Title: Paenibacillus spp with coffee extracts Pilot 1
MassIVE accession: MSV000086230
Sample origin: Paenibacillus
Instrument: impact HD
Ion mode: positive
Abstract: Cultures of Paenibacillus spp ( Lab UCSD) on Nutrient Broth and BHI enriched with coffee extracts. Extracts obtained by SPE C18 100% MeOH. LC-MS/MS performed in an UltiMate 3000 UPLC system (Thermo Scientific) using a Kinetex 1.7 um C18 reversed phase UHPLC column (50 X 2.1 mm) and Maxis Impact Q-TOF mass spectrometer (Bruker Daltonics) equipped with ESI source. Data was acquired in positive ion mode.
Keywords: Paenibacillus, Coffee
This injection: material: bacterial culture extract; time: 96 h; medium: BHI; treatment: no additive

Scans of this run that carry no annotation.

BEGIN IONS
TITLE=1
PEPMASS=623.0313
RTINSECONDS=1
125.958 6
289.928 8
329.946 6
331.942 16
351.949 9
353.944 5
373.954 5
393.962 27
413.968 16
415.965 14
455.982 20
457.978 7
475.989 26
477.985 41
540.003 100
541.006 11
558.015 33
623.031 84
END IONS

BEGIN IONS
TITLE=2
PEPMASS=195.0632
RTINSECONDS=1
70.020 5
70.913 4
72.894 7
83.019 8
98.021 6
109.003 5
110.035 26
123.008 14
124.078 6
132.926 17
138.034 100
139.038 5
142.923 7
150.939 23
154.045 8
168.953 3
169.106 3
195.063 27
END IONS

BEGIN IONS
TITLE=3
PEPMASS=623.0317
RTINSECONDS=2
269.919 6
287.932 6
289.928 9
290.912 6
291.922 6
331.941 14
351.948 10
393.962 26
413.969 15
415.963 15
455.981 23
457.978 7
475.989 24
477.985 39
540.003 100
541.007 10
558.015 32
623.032 81
END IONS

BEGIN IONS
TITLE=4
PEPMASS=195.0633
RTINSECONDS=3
68.999 3
70.914 3
72.893 5
83.019 7
98.022 6
109.004 3
110.035 24
114.912 4
123.009 18
124.078 3
132.926 20
138.034 100
139.037 5
142.923 4
148.943 3
150.939 19
154.044 8
195.064 25
END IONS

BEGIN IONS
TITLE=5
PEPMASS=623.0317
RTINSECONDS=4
269.920 5
289.927 8
290.912 5
331.941 14
351.949 10
353.943 5
373.954 5
393.961 26
413.969 15
415.964 14
455.982 22
457.978 7
475.988 24
477.984 38
540.003 100
541.006 10
558.014 33
623.031 81
END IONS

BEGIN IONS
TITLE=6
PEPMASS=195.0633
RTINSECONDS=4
70.021 4
72.893 7
83.019 9
98.021 4
109.002 3
110.035 25
111.948 4
114.913 4
123.009 12
124.077 4
132.926 22
138.034 100
139.037 6
142.923 5
150.939 22
154.043 9
155.944 4
195.063 27
END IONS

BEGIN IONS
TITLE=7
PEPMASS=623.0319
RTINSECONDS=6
289.929 8
290.912 5
291.923 5
331.941 15
333.937 5
351.949 10
353.944 5
393.963 25
413.969 16
415.965 15
455.981 21
457.976 7
475.989 24
477.985 37
540.004 100
541.006 10
558.014 34
623.031 81
END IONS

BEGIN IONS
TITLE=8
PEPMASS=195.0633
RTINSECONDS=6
70.021 4
70.915 4
72.894 5
83.019 7
109.003 4
110.035 35
114.912 4
123.008 13
124.078 4
130.930 4
132.926 25
138.035 100
139.037 6
142.923 6
150.939 20
154.045 8
155.945 4
195.063 25
END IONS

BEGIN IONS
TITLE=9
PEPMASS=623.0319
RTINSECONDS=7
269.920 5
289.928 9
290.912 6
331.940 14
333.936 6
351.948 11
353.944 6
393.962 26
413.970 16
415.964 14
455.981 22
457.978 7
475.988 24
477.984 41
540.003 100
541.006 12
558.015 33
623.032 83
END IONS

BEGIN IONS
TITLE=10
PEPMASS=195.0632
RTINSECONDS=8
70.021 5
70.914 6
72.893 8
83.018 5
98.021 4
109.004 4
110.035 35
123.009 16
124.077 4
132.926 28
138.034 100
139.038 6
142.923 5
150.939 21
154.045 9
168.952 4
169.105 4
195.064 26
END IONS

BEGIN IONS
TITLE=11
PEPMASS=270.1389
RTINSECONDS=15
86.020 5
98.022 7
110.035 2
120.046 6
123.021 2
141.035 25
164.090 2
165.075 24
166.078 2
170.041 2
182.103 2
183.087 18
184.090 1
193.073 1
210.101 9
211.085 100
212.088 8
270.139 10
END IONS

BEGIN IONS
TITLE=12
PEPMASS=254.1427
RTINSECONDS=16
70.021 3
97.037 1
98.022 12
122.062 3
125.037 23
126.041 1
154.044 3
166.106 2
167.090 37
168.093 3
169.105 2
193.073 1
194.104 7
195.089 100
196.092 7
197.102 2
254.143 6
END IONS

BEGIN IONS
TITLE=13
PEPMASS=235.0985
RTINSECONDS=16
70.021 6
81.003 3
82.011 8
83.019 5
93.005 7
110.035 100
111.039 4
121.005 4
125.037 2
137.039 3
138.035 2
149.041 3
154.044 5
162.074 14
166.033 3
207.101 5
217.086 7
235.099 36
END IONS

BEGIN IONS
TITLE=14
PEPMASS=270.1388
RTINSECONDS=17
70.021 2
86.019 4
98.022 5
110.035 3
120.046 5
123.021 2
141.035 23
164.090 2
165.074 23
166.077 2
170.041 2
182.103 1
183.087 18
193.073 2
210.101 9
211.085 100
212.088 8
270.139 10
END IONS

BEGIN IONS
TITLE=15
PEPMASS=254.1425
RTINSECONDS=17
70.021 3
97.038 1
98.022 11
110.035 1
122.062 4
125.037 24
126.040 1
154.044 3
166.106 2
167.090 36
168.093 2
169.106 2
194.104 7
195.089 100
196.092 8
197.103 2
237.114 1
254.143 6
END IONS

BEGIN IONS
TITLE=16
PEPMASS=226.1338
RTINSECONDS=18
70.021 15
84.040 14
97.038 2
98.021 12
99.018 4
112.040 7
125.037 100
126.042 5
136.080 5
141.071 18
153.036 8
154.044 57
155.048 3
169.070 17
181.107 17
209.106 77
210.109 6
226.133 4
END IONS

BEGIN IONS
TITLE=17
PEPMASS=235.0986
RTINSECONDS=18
70.021 5
81.003 4
82.011 9
83.019 6
93.005 6
110.035 100
111.038 3
121.005 4
137.039 3
138.034 3
149.040 4
154.044 6
162.074 15
166.033 5
190.073 2
207.101 6
217.086 7
235.098 40
END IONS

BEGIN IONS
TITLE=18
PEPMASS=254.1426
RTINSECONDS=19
70.021 5
97.037 2
98.022 16
99.028 1
110.035 2
122.062 4
125.037 27
126.041 1
154.045 3
166.107 2
167.090 40
168.093 3
169.106 2
194.104 7
195.088 100
196.091 7
197.104 2
254.143 6
END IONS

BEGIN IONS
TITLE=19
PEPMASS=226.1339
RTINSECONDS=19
70.021 16
84.040 14
98.022 13
99.018 5
99.054 2
112.040 7
125.037 100
126.041 4
136.080 5
141.071 21
153.036 9
154.044 58
155.049 3
169.070 16
181.108 17
209.106 65
210.108 5
226.133 3
END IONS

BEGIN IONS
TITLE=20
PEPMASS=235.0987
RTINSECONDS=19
70.021 5
81.003 4
82.011 8
83.019 8
93.006 7
110.035 100
111.039 3
121.006 4
137.039 3
138.034 3
149.040 3
154.044 5
162.074 16
166.033 4
190.073 2
207.101 6
217.086 8
235.098 41
END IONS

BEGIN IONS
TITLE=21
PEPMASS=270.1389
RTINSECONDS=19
70.021 2
86.019 4
98.022 6
110.035 9
120.046 5
123.022 2
136.030 1
137.014 11
141.035 21
164.090 3
165.074 24
166.077 1
170.041 2
183.087 17
210.101 10
211.085 100
212.089 7
270.139 11
END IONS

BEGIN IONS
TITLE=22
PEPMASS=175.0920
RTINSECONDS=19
70.021 100
71.006 9
72.037 15
84.040 29
85.045 6
95.020 6
98.021 9
98.936 27
110.034 9
112.052 8
116.036 17
116.952 12
130.032 10
130.064 23
132.012 10
132.927 9
134.964 7
150.939 9
END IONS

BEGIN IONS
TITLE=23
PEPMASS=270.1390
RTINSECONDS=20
86.019 5
98.022 5
110.035 5
120.046 6
123.021 3
137.014 4
141.035 25
142.038 1
164.090 2
165.074 23
166.077 2
169.033 1
170.041 2
183.087 17
210.101 8
211.085 100
212.088 8
270.139 10
END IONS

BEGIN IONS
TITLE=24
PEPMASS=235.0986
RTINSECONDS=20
70.021 5
81.003 3
82.011 8
83.019 6
93.005 6
110.035 100
111.038 4
121.005 4
137.039 3
138.035 3
149.041 4
154.044 6
162.074 15
166.033 5
190.072 2
207.101 7
217.086 8
235.098 44
END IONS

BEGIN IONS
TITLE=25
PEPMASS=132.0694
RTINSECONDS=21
57.012 4
69.025 8
70.021 5
82.012 5
83.019 4
84.039 66
85.043 5
86.056 100
87.058 9
93.005 5
110.035 14
119.002 11
END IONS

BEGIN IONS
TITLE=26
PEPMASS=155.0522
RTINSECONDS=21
70.021 82
71.024 3
72.893 3
82.024 57
83.030 4
84.040 3
84.999 16
93.005 3
98.022 10
99.054 9
109.998 4
110.027 3
111.001 3
114.007 3
127.053 45
136.000 3
153.036 5
155.052 100
END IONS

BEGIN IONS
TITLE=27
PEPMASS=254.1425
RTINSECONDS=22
70.021 4
97.037 2
98.022 13
122.062 4
125.037 24
126.040 1
154.044 3
166.106 3
167.090 41
168.093 3
169.105 1
194.104 10
195.088 100
196.092 8
197.101 2
220.086 1
237.114 1
254.142 7
END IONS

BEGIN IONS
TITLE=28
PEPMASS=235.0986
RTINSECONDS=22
70.021 7
81.003 3
82.011 9
83.019 7
93.006 7
110.035 100
111.038 4
121.005 5
137.039 3
138.034 3
146.030 2
149.041 4
154.044 5
162.074 14
166.033 4
207.101 7
217.087 8
235.098 37
END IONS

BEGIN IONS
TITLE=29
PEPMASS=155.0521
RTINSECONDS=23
70.021 85
71.024 2
72.893 2
80.007 4
82.024 60
83.030 6
84.999 17
97.037 3
98.022 7
99.053 15
110.024 4
114.007 4
125.036 2
127.053 40
128.056 3
138.024 3
153.037 4
155.052 100
END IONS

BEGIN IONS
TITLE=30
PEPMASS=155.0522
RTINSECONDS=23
68.005 2
70.021 73
71.024 2
72.893 2
80.007 3
82.024 53
83.030 5
84.038 2
84.998 14
97.037 2
98.022 8
99.053 10
110.024 7
114.007 2
127.053 41
128.057 4
153.035 4
155.052 100
END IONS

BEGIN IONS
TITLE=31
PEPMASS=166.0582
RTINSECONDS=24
76.996 5
79.012 5
91.015 10
93.030 8
95.010 3
102.009 2
103.017 95
104.021 6
105.008 2
107.012 2
118.031 3
119.038 3
120.046 100
121.049 7
END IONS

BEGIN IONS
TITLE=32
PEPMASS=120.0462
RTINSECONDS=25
70.021 6
76.996 57
78.002 5
91.015 78
92.019 10
95.010 17
102.010 11
103.017 100
104.021 19
105.008 20
117.021 8
118.030 16
120.045 16
END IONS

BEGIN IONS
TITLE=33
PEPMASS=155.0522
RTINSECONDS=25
68.004 6
70.021 94
71.023 3
72.894 4
82.023 55
83.030 4
84.039 4
84.999 13
90.908 3
97.038 5
98.022 12
99.053 11
100.039 3
114.006 4
127.052 40
132.925 4
153.038 5
155.052 100
END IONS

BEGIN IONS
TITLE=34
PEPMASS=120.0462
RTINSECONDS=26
64.995 5
76.996 59
78.000 15
79.010 5
80.006 6
80.991 10
91.014 96
92.018 17
93.029 4
95.012 13
102.009 29
103.017 100
104.019 15
105.012 5
117.023 10
118.031 14
120.046 17
END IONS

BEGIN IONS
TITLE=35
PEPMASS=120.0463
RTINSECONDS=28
64.994 6
70.022 2
76.996 51
80.991 6
91.015 71
92.018 7
93.018 4
95.010 17
102.009 16
103.016 100
104.021 23
105.007 16
105.026 3
118.030 18
120.045 22
END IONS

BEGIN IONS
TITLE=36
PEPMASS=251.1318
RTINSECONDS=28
70.021 5
82.012 2
83.019 2
93.005 2
98.022 11
110.035 27
120.046 8
122.062 4
125.037 24
154.044 2
167.090 34
168.094 2
178.108 8
194.104 4
195.088 100
196.092 6
223.134 2
251.131 3
END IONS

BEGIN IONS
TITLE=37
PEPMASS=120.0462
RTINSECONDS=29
76.996 44
77.998 4
80.008 6
80.994 6
90.007 3
91.014 69
92.017 8
93.030 4
95.010 16
102.009 23
103.017 100
104.020 18
105.008 16
106.010 4
117.028 4
118.030 16
120.046 25
END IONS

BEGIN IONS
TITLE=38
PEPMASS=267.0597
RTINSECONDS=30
84.040 2
93.030 1
98.936 4
100.038 12
103.017 11
107.012 2
110.035 2
116.951 1
120.046 100
121.050 7
129.069 1
131.016 3
149.030 2
166.059 19
167.062 2
176.031 1
203.056 1
267.059 2
END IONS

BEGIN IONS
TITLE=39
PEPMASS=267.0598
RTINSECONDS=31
70.021 2
84.040 2
98.937 9
100.038 13
103.017 10
107.013 4
110.036 4
116.951 4
120.046 100
121.049 8
129.069 2
131.015 3
149.029 2
166.058 15
167.063 2
176.030 2
195.089 2
203.055 2
END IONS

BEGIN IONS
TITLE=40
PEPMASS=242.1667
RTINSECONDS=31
70.021 9
84.040 35
84.999 15
86.055 27
98.938 17
112.040 24
112.999 10
113.071 42
116.950 9
125.037 39
141.071 69
152.114 37
153.071 9
170.077 9
180.112 9
181.071 100
197.140 41
225.138 49
END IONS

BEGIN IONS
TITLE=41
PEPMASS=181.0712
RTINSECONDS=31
70.021 27
83.020 11
84.003 10
84.038 8
93.007 8
98.021 8
98.938 24
109.040 10
110.035 55
116.949 8
120.046 11
125.037 100
134.964 11
137.008 9
153.073 9
153.108 8
163.060 10
181.070 59
END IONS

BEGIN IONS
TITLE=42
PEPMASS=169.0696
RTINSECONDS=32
70.021 100
72.001 25
76.994 5
84.039 6
92.016 6
94.035 6
96.042 25
98.022 42
103.016 21
104.020 43
108.031 5
120.046 18
121.049 51
122.051 5
125.075 5
139.056 6
141.070 7
169.069 38
END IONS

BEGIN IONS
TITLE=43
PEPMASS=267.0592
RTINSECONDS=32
70.021 16
84.040 29
86.055 11
98.021 10
98.937 57
100.037 31
110.036 46
112.050 14
116.951 27
120.046 100
121.049 10
129.069 14
136.044 18
158.063 8
165.073 9
166.058 15
203.057 9
211.121 16
END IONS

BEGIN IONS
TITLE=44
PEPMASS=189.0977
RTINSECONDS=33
70.021 17
84.039 10
86.056 100
91.013 7
98.022 7
98.935 7
103.017 22
110.034 10
115.019 6
119.037 6
120.046 41
121.043 11
130.969 5
132.071 11
135.059 7
145.044 12
162.075 13
172.058 5
END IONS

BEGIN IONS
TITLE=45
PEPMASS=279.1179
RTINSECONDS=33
70.022 9
84.040 11
91.015 33
98.937 42
110.035 5
116.035 23
116.950 13
119.015 24
120.046 20
121.050 6
129.069 6
134.965 5
136.043 100
141.071 4
175.060 5
176.062 4
191.061 5
260.127 6
END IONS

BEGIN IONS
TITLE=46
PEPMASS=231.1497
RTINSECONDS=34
69.025 11
70.021 44
72.036 4
84.040 18
86.056 100
91.015 6
107.013 5
110.035 7
116.035 5
119.016 4
120.048 4
125.037 5
129.069 9
130.033 3
132.927 4
136.044 5
169.069 4
170.035 4
END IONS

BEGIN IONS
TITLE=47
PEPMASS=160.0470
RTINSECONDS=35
70.021 4
98.937 16
103.017 6
115.019 25
116.021 3
116.952 7
117.022 15
118.030 3
120.047 4
130.032 100
131.037 10
132.047 20
133.051 2
142.034 10
143.041 29
144.046 2
158.030 3
160.046 27
END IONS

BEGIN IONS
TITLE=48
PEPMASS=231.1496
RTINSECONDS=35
70.021 64
71.024 8
72.037 9
84.040 22
86.056 100
87.058 6
91.013 5
98.937 6
107.012 6
110.035 12
115.019 5
119.015 4
120.046 6
125.039 5
129.070 6
132.926 7
136.046 7
150.940 8
END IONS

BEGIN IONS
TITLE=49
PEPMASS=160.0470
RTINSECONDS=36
98.937 22
103.017 5
105.033 2
115.019 27
116.020 3
116.951 5
117.022 18
118.028 2
120.046 3
130.032 100
131.038 12
132.048 17
134.964 4
142.033 7
143.042 26
144.046 4
158.032 2
160.047 26
END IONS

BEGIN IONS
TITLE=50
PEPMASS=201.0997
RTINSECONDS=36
70.021 3
71.908 3
84.040 7
86.056 18
98.937 100
99.940 5
103.018 2
110.035 4
115.019 2
116.951 36
117.955 2
118.030 4
130.033 5
134.965 16
142.032 3
144.053 2
146.030 4
152.977 5
END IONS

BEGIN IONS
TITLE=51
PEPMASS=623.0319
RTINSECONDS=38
289.928 8
290.911 5
311.933 5
331.941 14
351.948 9
353.944 5
373.954 5
393.962 22
413.968 14
415.964 14
455.981 22
457.977 6
475.989 24
477.984 37
540.003 100
541.006 10
558.015 36
623.031 93
END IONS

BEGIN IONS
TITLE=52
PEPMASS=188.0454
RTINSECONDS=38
91.015 26
103.017 3
115.019 45
116.024 9
117.023 20
118.030 100
119.033 6
127.021 2
128.017 3
140.018 2
142.034 25
143.042 73
144.049 19
145.052 2
146.029 26
147.033 3
155.031 3
170.032 8
END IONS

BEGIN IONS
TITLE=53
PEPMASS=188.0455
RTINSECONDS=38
91.015 30
103.017 3
115.019 53
116.024 10
117.023 25
118.030 100
119.033 7
127.021 3
128.016 3
140.018 3
142.034 29
143.042 76
144.049 24
145.052 2
146.029 23
147.033 3
155.031 3
170.033 8
END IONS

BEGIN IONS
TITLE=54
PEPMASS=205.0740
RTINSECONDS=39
91.014 10
115.019 23
116.024 4
117.023 14
118.030 100
119.034 6
130.032 17
132.048 27
142.034 21
143.042 45
144.050 34
146.029 68
147.033 4
155.031 2
159.063 12
160.047 2
170.033 16
188.045 7
END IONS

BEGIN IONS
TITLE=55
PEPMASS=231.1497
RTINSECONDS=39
69.026 10
70.021 59
72.037 3
84.003 7
84.040 20
86.056 100
98.936 4
103.016 3
110.035 6
116.035 5
116.953 3
120.046 4
129.069 4
132.926 3
136.044 4
147.084 3
150.941 5
181.072 3
END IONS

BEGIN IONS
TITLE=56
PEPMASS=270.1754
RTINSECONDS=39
84.040 2
84.999 3
86.055 6
98.022 30
110.026 2
112.052 2
113.072 7
138.096 12
141.070 10
155.053 2
166.095 17
182.139 2
183.123 79
184.126 5
211.121 100
212.125 7
253.147 4
270.175 11
END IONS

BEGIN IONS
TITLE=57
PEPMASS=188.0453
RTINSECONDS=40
91.014 31
103.017 3
115.019 50
116.025 13
117.023 25
118.030 100
119.034 7
127.020 3
128.017 2
140.019 2
141.025 2
142.034 34
143.042 81
144.049 21
146.029 21
147.033 2
155.031 3
170.032 8
END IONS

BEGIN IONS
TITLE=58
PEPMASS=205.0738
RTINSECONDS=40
91.014 10
115.019 24
116.023 3
117.023 16
118.030 100
119.033 5
130.032 18
132.048 26
142.034 22
143.042 47
144.050 36
146.029 69
147.033 3
155.031 2
159.063 12
160.047 3
170.033 15
188.045 7
END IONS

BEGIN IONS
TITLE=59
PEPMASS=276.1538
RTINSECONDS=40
84.040 31
91.015 67
98.937 15
112.040 19
112.999 14
120.046 100
121.049 8
130.032 21
147.061 15
168.063 8
175.060 78
186.102 41
203.058 9
214.100 9
231.129 34
259.126 64
260.129 8
276.155 8
END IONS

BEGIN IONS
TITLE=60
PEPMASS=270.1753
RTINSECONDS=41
85.000 2
86.055 6
98.022 26
110.025 4
112.051 2
113.071 7
138.096 15
141.071 15
165.110 3
166.095 17
182.138 2
183.123 84
184.126 6
210.137 2
211.121 100
212.125 7
253.146 4
270.174 14
END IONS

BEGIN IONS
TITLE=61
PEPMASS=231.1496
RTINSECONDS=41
69.026 5
70.020 41
72.037 35
84.004 15
84.039 14
84.998 4
86.056 100
91.013 4
98.937 4
108.020 4
110.035 10
116.036 9
120.046 4
125.038 7
132.925 4
136.044 4
175.093 4
181.069 5
END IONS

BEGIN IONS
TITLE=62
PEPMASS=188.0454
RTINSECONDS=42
91.015 29
103.016 3
115.019 49
116.025 10
117.023 23
118.030 100
119.033 7
127.021 2
128.015 2
141.026 2
142.034 30
143.042 82
144.049 21
145.053 2
146.030 22
147.033 2
155.031 3
170.033 9
END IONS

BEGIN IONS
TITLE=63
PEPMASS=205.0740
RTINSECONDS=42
91.015 10
115.019 24
116.023 3
117.023 17
118.030 100
119.034 5
130.032 18
132.048 28
142.034 22
143.042 46
144.050 35
145.053 2
146.029 70
147.033 5
155.031 3
159.063 12
170.033 17
188.045 8
END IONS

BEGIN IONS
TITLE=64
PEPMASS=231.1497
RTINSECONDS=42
69.024 9
70.021 100
71.025 5
72.037 31
84.003 21
84.040 28
86.056 91
98.937 5
110.035 11
116.036 19
120.047 21
121.050 5
130.054 5
132.926 9
136.043 7
150.938 6
156.049 6
181.074 6
END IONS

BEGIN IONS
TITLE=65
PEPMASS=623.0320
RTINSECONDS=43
269.920 5
287.933 5
289.928 9
331.941 15
351.949 9
353.945 5
373.956 5
393.962 24
413.969 17
415.964 16
455.981 24
457.978 7
475.988 21
477.984 38
540.003 100
541.006 10
558.015 37
623.032 88
END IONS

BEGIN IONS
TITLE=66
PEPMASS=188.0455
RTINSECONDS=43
91.014 31
103.016 2
115.019 48
116.025 11
117.023 25
118.030 100
119.033 7
127.022 3
128.017 2
140.017 3
141.026 2
142.034 30
143.042 75
144.049 22
145.051 2
146.029 20
155.031 2
170.033 9
END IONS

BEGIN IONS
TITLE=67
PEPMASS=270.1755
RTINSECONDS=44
86.056 5
98.022 26
99.026 2
110.023 4
113.072 7
127.053 2
138.096 14
141.071 13
155.051 2
165.111 2
166.095 17
182.139 2
183.123 75
184.127 6
211.121 100
212.125 8
253.146 5
270.175 14
END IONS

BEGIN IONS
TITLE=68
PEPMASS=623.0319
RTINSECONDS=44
269.919 5
289.927 8
290.912 5
329.946 6
331.942 13
351.948 9
353.945 5
393.962 23
413.969 15
415.963 14
455.981 18
457.978 6
475.989 23
477.986 37
540.003 100
541.006 11
558.015 31
623.032 85
END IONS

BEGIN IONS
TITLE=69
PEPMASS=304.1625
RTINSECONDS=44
86.019 3
91.014 9
98.021 21
120.046 32
129.070 3
130.033 5
146.029 13
172.085 14
175.060 17
188.045 15
200.083 27
217.112 70
218.115 7
244.124 4
245.109 100
246.113 12
287.135 5
304.162 16
END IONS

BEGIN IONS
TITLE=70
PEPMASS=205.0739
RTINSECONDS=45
91.014 10
115.019 24
116.023 4
117.023 17
118.030 100
119.033 6
130.032 18
132.048 25
142.034 22
143.042 46
144.050 32
146.029 62
147.033 3
155.031 2
159.063 10
160.047 2
170.033 14
188.045 6
END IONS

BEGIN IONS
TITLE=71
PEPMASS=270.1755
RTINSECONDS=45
84.998 2
86.056 5
98.022 31
110.024 3
113.072 6
138.096 13
141.071 11
155.052 2
165.111 3
166.095 18
182.139 2
183.124 76
184.126 5
210.138 2
211.121 100
212.125 7
253.147 5
270.175 14
END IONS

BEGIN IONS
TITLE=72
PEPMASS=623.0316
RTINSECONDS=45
287.931 5
289.928 6
291.925 4
331.941 14
351.949 10
353.943 5
393.962 24
395.960 5
413.968 16
415.965 14
455.982 21
457.977 6
475.989 22
477.984 38
540.003 100
541.007 10
558.014 30
623.032 90
END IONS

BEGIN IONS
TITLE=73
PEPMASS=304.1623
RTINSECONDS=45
86.056 3
91.015 11
98.022 23
99.028 3
120.046 23
130.033 7
146.030 8
172.084 11
175.060 16
188.045 10
200.083 26
201.088 3
217.112 58
218.115 7
245.109 100
246.112 9
287.133 5
304.162 13
END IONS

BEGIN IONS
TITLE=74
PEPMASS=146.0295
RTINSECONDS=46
88.997 6
90.006 6
91.015 100
92.018 10
115.020 27
116.022 6
117.022 69
118.030 58
127.020 4
128.026 6
142.033 8
143.042 27
144.050 23
END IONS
